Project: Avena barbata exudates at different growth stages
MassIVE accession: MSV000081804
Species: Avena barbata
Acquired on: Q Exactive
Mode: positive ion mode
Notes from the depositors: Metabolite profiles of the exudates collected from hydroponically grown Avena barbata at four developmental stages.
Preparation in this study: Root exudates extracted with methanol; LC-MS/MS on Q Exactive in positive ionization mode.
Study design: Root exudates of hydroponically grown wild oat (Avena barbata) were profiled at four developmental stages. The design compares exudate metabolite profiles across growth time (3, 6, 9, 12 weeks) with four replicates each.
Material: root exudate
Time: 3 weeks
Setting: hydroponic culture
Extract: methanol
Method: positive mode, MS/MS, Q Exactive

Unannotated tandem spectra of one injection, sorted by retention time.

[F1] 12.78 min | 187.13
strong (>30%): 88.0225 104.9931 187.1271
medium (5-30%): 83.0865
weak (<5%): 105.0487 142.0690 163.0187

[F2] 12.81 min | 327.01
strong (>30%): 98.9850 174.9928
medium (5-30%): 251.0011
weak (<5%): 327.0089

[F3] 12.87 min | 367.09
strong (>30%): 59.0615
medium (5-30%): 60.0567 309.0418

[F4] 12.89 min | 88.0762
strong (>30%): 88.0766
medium (5-30%): 70.0662 72.0454 72.0818
weak (<5%): 71.0695

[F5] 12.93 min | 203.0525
strong (>30%): 158.1182 203.0532
medium (5-30%): 157.0500 179.9789
weak (<5%): 102.0916 108.9438 133.0505 157.1702

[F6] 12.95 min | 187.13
strong (>30%): 88.0224 104.9931 187.1269
medium (5-30%): 83.0866
weak (<5%): 105.0488 142.0689

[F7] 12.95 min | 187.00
strong (>30%): 88.0224 104.9931
medium (5-30%): 83.0865 142.0690 181.0295
weak (<5%): 163.0189

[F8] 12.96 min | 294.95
strong (>30%): 294.9527
medium (5-30%): 157.0507 184.0194 203.0924 240.0825
weak (<5%): 56.0158 101.0603 211.8143 246.2442 247.7874 250.9881

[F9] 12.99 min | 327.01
strong (>30%): 98.9850 174.9928
medium (5-30%): 251.0011
weak (<5%): 327.0073

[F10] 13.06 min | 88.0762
strong (>30%): 88.0766
medium (5-30%): 70.0662 72.0454 72.0818
weak (<5%): 71.0695

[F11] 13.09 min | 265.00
strong (>30%): 223.9775 241.9883 256.0039
medium (5-30%): 229.1186
weak (<5%): 104.0537 104.9933 181.0974 241.9637 247.1296 248.1125

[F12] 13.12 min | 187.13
strong (>30%): 88.0224 104.9931 187.1269
medium (5-30%): 83.0863
weak (<5%): 105.0488 142.0689

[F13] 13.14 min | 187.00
strong (>30%): 88.0225 104.9930
medium (5-30%): 83.0865 163.0184 181.0294
weak (<5%): 105.0487 142.0691

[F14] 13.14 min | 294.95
strong (>30%): 294.9525
medium (5-30%): 157.0500 184.0196 240.0823
weak (<5%): 58.9892 85.9517 85.9713 86.9931 88.0765 100.0476 185.1309 250.9881

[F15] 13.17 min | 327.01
strong (>30%): 98.9850 174.9928
medium (5-30%): 251.0008
weak (<5%): 327.0077

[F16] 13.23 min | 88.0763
strong (>30%): 88.0766
medium (5-30%): 70.0662 72.0454 72.0818
weak (<5%): 71.0694

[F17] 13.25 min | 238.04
strong (>30%): 195.0037
medium (5-30%): 154.9781 176.9929
weak (<5%): 59.0503 172.9890

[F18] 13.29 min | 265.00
strong (>30%): 223.9779 241.9883 256.0040
medium (5-30%): 229.1192 247.1301
weak (<5%): 86.0613 104.9934 181.0987

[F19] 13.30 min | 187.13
strong (>30%): 88.0224 104.9930 187.1270
medium (5-30%): 83.0864
weak (<5%): 105.0489 163.0185

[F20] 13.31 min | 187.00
strong (>30%): 88.0224 104.9931
medium (5-30%): 83.0865 142.0691 163.0185 181.0293
weak (<5%): 105.0489 130.9387

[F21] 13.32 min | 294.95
strong (>30%): 294.9525
medium (5-30%): 157.0504 184.0201 240.0827
weak (<5%): 105.0354 128.0237

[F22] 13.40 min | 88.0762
strong (>30%): 88.0766
medium (5-30%): 70.0662 72.0454 72.0818

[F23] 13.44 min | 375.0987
strong (>30%): 83.0225 199.0444
medium (5-30%): 139.0119
weak (<5%): 200.0466

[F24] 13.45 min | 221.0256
strong (>30%): 117.9882 160.9939
medium (5-30%): 87.9779 98.9761 105.0045 116.9867 134.9970 140.0026 158.0128 205.1595 221.0263
weak (<5%): 62.9828 142.9834 206.1627

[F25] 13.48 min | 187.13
strong (>30%): 88.0224 104.9931 187.1270
medium (5-30%): 83.0865 142.0688
weak (<5%): 105.0489 181.0295

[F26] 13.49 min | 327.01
strong (>30%): 98.9850 174.9928
medium (5-30%): 251.0007
weak (<5%): 327.0078

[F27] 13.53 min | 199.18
strong (>30%): 83.0225 139.0119
medium (5-30%): 74.0974 175.9858 199.1812
weak (<5%): 96.0065 100.0765 157.9750

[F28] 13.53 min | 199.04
strong (>30%): 83.0225 139.0119
medium (5-30%): 74.0975 175.9858
weak (<5%): 96.0064 100.0766 111.1173 116.9726 157.9754

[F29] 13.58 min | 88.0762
strong (>30%): 88.0766
medium (5-30%): 70.0661 72.0454 72.0818
weak (<5%): 71.0694

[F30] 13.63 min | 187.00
strong (>30%): 88.0225 104.9930
medium (5-30%): 83.0865 142.0690 163.0184 181.0293
weak (<5%): 105.0486 130.9387

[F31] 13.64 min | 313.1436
strong (>30%): 91.0551 149.0239
medium (5-30%): 272.9710
weak (<5%): 92.0584 205.0864

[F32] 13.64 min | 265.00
strong (>30%): 223.9778 241.9882 256.0038
weak (<5%): 100.0763 104.9930 219.1750 240.9762

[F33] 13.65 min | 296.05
strong (>30%): 184.0199 240.0823
medium (5-30%): 88.0766 250.9878 269.0359
weak (<5%): 55.9301 59.9805 133.0501 268.7083

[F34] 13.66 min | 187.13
strong (>30%): 88.0224 104.9931 187.1269
medium (5-30%): 83.0865
weak (<5%): 105.0487 142.0690 163.0189 181.0294

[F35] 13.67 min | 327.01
strong (>30%): 98.9850 174.9928
medium (5-30%): 251.0009
weak (<5%): 166.0730

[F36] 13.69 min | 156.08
strong (>30%): 110.0720 156.0773
medium (5-30%): 95.0611 131.9619 149.9725

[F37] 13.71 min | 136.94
strong (>30%): 95.0859 98.9397

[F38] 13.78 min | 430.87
strong (>30%): 136.9407 234.9180
medium (5-30%): 332.8953
weak (<5%): 235.9215

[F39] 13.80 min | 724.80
strong (>30%): 136.9407 234.9180 332.8952 528.8503
medium (5-30%): 430.8725 626.8275
weak (<5%): 235.9208 333.8988 529.8555

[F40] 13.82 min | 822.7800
strong (>30%): 136.9406 234.9178 332.8951 528.8499
medium (5-30%): 430.8727 626.8271
weak (<5%): 333.8980 529.8539

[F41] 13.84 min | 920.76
strong (>30%): 136.9406 234.9178 332.8950 528.8497 626.8270
medium (5-30%): 430.8725
weak (<5%): 333.8987 529.8531 627.8298 724.8055

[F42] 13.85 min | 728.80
strong (>30%): 136.9407 138.9387 234.9180 236.9161 332.8951 334.8935 530.8489 532.8471
medium (5-30%): 235.9210 238.9142 336.8921 432.8715 531.8527 630.8252

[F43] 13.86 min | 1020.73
strong (>30%): 136.9406 234.9178 236.9160 332.8951 334.8934 528.8497 628.8257
medium (5-30%): 138.9387 333.8987 430.8726 432.8711 530.8489 626.8272 726.8029

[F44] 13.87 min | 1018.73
strong (>30%): 234.9178 332.8949 528.8495 626.8267
medium (5-30%): 430.8723 724.8040 822.7820 920.7569
weak (<5%): 333.8978 529.8513 627.8290

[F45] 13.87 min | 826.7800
strong (>30%): 136.9407 138.9387 234.9180 236.9161 332.8952 334.8936 530.8485 532.8477
medium (5-30%): 238.9141 336.8920 432.8715 528.8502 628.8265 630.8236

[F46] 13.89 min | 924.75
strong (>30%): 136.9407 234.9180 236.9161 332.8953 334.8936 530.8485 628.8258 630.8251
medium (5-30%): 138.9386 336.8915 432.8711 528.8505 532.8472 629.8279

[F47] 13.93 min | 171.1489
strong (>30%): 89.0719 171.1499
medium (5-30%): 72.0454 83.0865
weak (<5%): 55.0555

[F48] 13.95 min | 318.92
strong (>30%): 136.9408 138.9388
medium (5-30%): 122.9252 218.9438 220.9024 220.9418 234.9181
weak (<5%): 137.9440 236.9161

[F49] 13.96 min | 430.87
strong (>30%): 136.9407 234.9180
medium (5-30%): 332.8953
weak (<5%): 235.9213

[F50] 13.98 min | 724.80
strong (>30%): 136.9407 234.9180 332.8953 528.8503
medium (5-30%): 430.8729 626.8273
weak (<5%): 529.8534

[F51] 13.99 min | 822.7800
strong (>30%): 136.9407 234.9180 332.8952 528.8504
medium (5-30%): 430.8729 626.8273
weak (<5%): 333.8983 529.8539

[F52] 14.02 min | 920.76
strong (>30%): 136.9406 234.9179 332.8951 528.8500 626.8273
medium (5-30%): 430.8725
weak (<5%): 333.8987 529.8539 627.8300 724.8051

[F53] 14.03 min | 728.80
strong (>30%): 136.9407 138.9388 234.9181 236.9162 332.8953 334.8937 530.8492 532.8475
medium (5-30%): 235.9213 238.9145 336.8923 432.8716 531.8530 630.8237

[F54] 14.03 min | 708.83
strong (>30%): 136.9407 218.9441 234.9182 316.9216 332.8957 512.8770
medium (5-30%): 414.8988 430.8715 528.8484 610.8533
weak (<5%): 333.8984 513.8784

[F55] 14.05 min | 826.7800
strong (>30%): 136.9407 138.9387 234.9181 236.9162 332.8953 334.8934 530.8489 532.8475
medium (5-30%): 238.9143 336.8922 432.8710 531.8516 628.8258 630.8246

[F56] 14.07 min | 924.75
strong (>30%): 136.9407 234.9180 236.9161 332.8953 334.8936 530.8490 628.8256 630.8242
medium (5-30%): 138.9388 336.8919 432.8719 528.8524 532.8467 629.8296

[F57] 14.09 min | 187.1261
strong (>30%): 88.0225 187.1271
medium (5-30%): 83.0865
weak (<5%): 142.0689

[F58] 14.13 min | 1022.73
strong (>30%): 136.9407 234.9179 236.9160 332.8952 334.8936 530.8486 628.8257
medium (5-30%): 138.9386 336.8921 432.8717 528.8501 532.8482 629.8284 630.8240

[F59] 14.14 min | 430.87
strong (>30%): 136.9406 234.9179
medium (5-30%): 332.8952
weak (<5%): 235.9217

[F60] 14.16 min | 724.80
strong (>30%): 136.9407 234.9180 332.8953 528.8503
medium (5-30%): 430.8730 626.8276
weak (<5%): 235.9214 333.8984 529.8533

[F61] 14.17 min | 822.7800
strong (>30%): 136.9407 234.9180 332.8952 528.8503
medium (5-30%): 430.8728 626.8275
weak (<5%): 235.9214 333.8988 529.8532

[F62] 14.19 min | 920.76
strong (>30%): 136.9407 234.9180 332.8952 528.8502 626.8275
medium (5-30%): 430.8730
weak (<5%): 333.8977 529.8553 627.8323 724.8050

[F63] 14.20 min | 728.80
strong (>30%): 136.9408 138.9388 234.9181 236.9162 332.8954 334.8938 530.8492 532.8478
medium (5-30%): 238.9144 333.8991 336.8923 432.8720 531.8517 630.8263

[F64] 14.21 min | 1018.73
strong (>30%): 136.9407 234.9180 332.8951 528.8500 626.8274
medium (5-30%): 430.8726 724.8034 822.7836
weak (<5%): 235.9220 333.8987 529.8528 627.8331

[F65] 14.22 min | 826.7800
strong (>30%): 136.9408 138.9387 234.9181 236.9162 332.8953 334.8937 530.8493 532.8471
medium (5-30%): 238.9146 336.8922 432.8716 528.8494 628.8252 630.8230

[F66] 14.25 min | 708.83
strong (>30%): 136.9407 218.9440 234.9181 316.9216 332.8952 512.8768
medium (5-30%): 414.8985 430.8725 528.8508 610.8557
weak (<5%): 513.8795

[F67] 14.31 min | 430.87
strong (>30%): 136.9408 234.9181
medium (5-30%): 332.8954

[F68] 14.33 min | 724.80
strong (>30%): 136.9407 234.9180 332.8952 528.8503
medium (5-30%): 430.8727 626.8278
weak (<5%): 235.9214 333.8990 529.8536

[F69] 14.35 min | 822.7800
strong (>30%): 136.9407 234.9180 332.8953 528.8503
medium (5-30%): 430.8725 626.8273
weak (<5%): 333.8987 529.8534

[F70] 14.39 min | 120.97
strong (>30%): 102.0920

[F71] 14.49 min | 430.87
strong (>30%): 136.9407 234.9180
medium (5-30%): 332.8952
weak (<5%): 235.9215

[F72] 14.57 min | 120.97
strong (>30%): 74.0612 102.0922
medium (5-30%): 112.1510

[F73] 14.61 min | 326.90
strong (>30%): 98.9850 174.9927 251.0009
medium (5-30%): 326.9005
weak (<5%): 162.9004

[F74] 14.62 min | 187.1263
strong (>30%): 88.0225 104.9931 187.1270
medium (5-30%): 83.0865
weak (<5%): 105.0489 130.9396 142.0692 163.0195 181.0295

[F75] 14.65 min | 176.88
strong (>30%): 118.0870 149.0240
medium (5-30%): 88.0224
weak (<5%): 81.9820 84.8729 94.9300 101.0604

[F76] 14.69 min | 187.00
strong (>30%): 88.0224 104.9930
medium (5-30%): 83.0864 163.0185 181.0295
weak (<5%): 105.0489 142.0690

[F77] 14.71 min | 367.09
strong (>30%): 59.0615
medium (5-30%): 309.0416
weak (<5%): 60.0567 120.9670 202.9697 284.9734

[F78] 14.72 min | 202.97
strong (>30%): 120.9670
medium (5-30%): 70.0270 85.0135 94.0405 157.0503

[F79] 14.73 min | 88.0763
strong (>30%): 88.0766
medium (5-30%): 70.0662 72.0455 72.0818
weak (<5%): 68.0505

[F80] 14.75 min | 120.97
strong (>30%): 74.0613 102.0922
medium (5-30%): 54.0747 56.0507 59.9911 73.9250

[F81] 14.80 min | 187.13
strong (>30%): 88.0225 104.9931 187.1271
medium (5-30%): 83.0865
weak (<5%): 142.0690 181.0295

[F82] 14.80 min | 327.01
strong (>30%): 98.9850 174.9929 251.0009
medium (5-30%): 327.0089

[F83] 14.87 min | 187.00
strong (>30%): 88.0225 104.9931
medium (5-30%): 83.0866
weak (<5%): 163.0185 181.0292

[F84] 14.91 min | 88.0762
strong (>30%): 88.0766
medium (5-30%): 70.0661 72.0454 72.0818
weak (<5%): 71.0694

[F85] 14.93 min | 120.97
strong (>30%): 74.0611 102.0921
medium (5-30%): 59.0738

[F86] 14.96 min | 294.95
strong (>30%): 294.9524
medium (5-30%): 184.0198 240.0828
weak (<5%): 70.0810 157.0502 203.0926 261.2283

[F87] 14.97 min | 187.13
strong (>30%): 88.0225 104.9931 187.1270
weak (<5%): 83.0865 105.9965 163.0189

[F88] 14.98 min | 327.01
strong (>30%): 98.9850 174.9929 251.0008
weak (<5%): 327.0096

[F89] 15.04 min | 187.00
strong (>30%): 88.0225 104.9931
weak (<5%): 83.0864 163.0185 181.0288

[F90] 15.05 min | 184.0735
strong (>30%): 184.0741
medium (5-30%): 86.0974 125.0005
weak (<5%): 60.0819 144.9281

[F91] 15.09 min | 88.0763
strong (>30%): 88.0766
medium (5-30%): 70.0662 72.0455 72.0818
weak (<5%): 71.0695
